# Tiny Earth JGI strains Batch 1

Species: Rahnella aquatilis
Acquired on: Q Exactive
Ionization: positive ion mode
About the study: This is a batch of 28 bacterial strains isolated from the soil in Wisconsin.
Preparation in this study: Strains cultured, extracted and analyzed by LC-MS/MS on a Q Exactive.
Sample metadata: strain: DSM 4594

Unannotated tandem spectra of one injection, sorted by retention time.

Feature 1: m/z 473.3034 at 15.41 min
        MZ     Height
---------------------
   53.0416          2
   71.0250          3
   76.0894          3
   97.1302          3
  206.0461         58
  229.1549          3
  268.2643        100
  335.3043         15
  473.3033         45

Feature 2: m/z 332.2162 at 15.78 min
        MZ     Height
---------------------
   58.0661         36
   91.0550        100
  151.0245          2
  153.0403          2
  167.0194          3
  168.0190          2
  169.0353          6
  170.0353          2
  185.0302          5
  186.0293          3
  235.1186          8
  236.1207         12
  240.2691         63
  251.1134          2
  252.1146          2
  300.1884          7
  317.1969          2
  318.1991         51

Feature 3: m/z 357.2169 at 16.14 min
        MZ     Height
---------------------
   99.0883          4
  223.9511          3
  321.2408        100
  357.2166         13

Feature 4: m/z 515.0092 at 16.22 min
        MZ     Height
---------------------
   56.9011          3
  103.9031          4
  104.9929         54
  121.8882          4
  170.0355          4
  184.8911          4
  186.9960         69
  191.1347          4
  212.7931          4
  268.9993        100
  318.1332          5
  328.8907          5
  348.1242          5
  352.3642          5

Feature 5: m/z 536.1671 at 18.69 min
        MZ     Height
---------------------
   73.0476         16
   82.9312          1
   91.0582         14
  124.1099          1
  127.1212          1
  149.0455         21
  167.0559         31
  167.9608          1
  221.0849          4
  223.0645          3
  225.0440          7
  239.0953         10
  281.0512         15
  283.0310          5
  297.0829          2
  299.0625        100
  323.3923          1
  342.9983          1
  344.9775         13
  359.0293          8
  415.0379         11
  495.4319          1
  503.1103          6

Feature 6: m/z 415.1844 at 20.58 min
        MZ     Height
---------------------
  256.9653          1
  258.9953          1
  274.9757          4
  277.0070          1
  351.1291          9
  369.1414         17
  378.1460          1
  387.1522         89
  401.1672          2
  405.1631        100

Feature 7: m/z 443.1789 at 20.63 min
        MZ     Height
---------------------
   70.0664          3
  117.0584          3
  132.0793          3
  147.0413          3
  170.9882          3
  186.2091          3
  351.1308          4
  369.1408          7
  387.1520         86
  401.1678          4
  405.1630        100
  415.1833         13
  423.1750          5

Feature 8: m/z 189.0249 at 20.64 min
        MZ     Height
---------------------
   56.9658          7
   98.9760        100
   99.9791          1
  106.9657          1
  116.9865         66
  132.8731          1
  133.0351          5
  134.9969         21
  143.0023          2
  146.9744          6
  157.0351          5
  161.0125          2
  175.0090         23
  175.0460          8

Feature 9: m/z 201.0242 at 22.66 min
        MZ     Height
---------------------
   80.9459          1
  116.9668          2
  126.9873          3
  130.9823          9
  140.9527          1
  142.9822          1
  144.9980         97
  158.9638          2
  158.9774          1
  160.9741          1
  164.9531          4
  168.9980         22
  187.0087        100
  201.0245          1
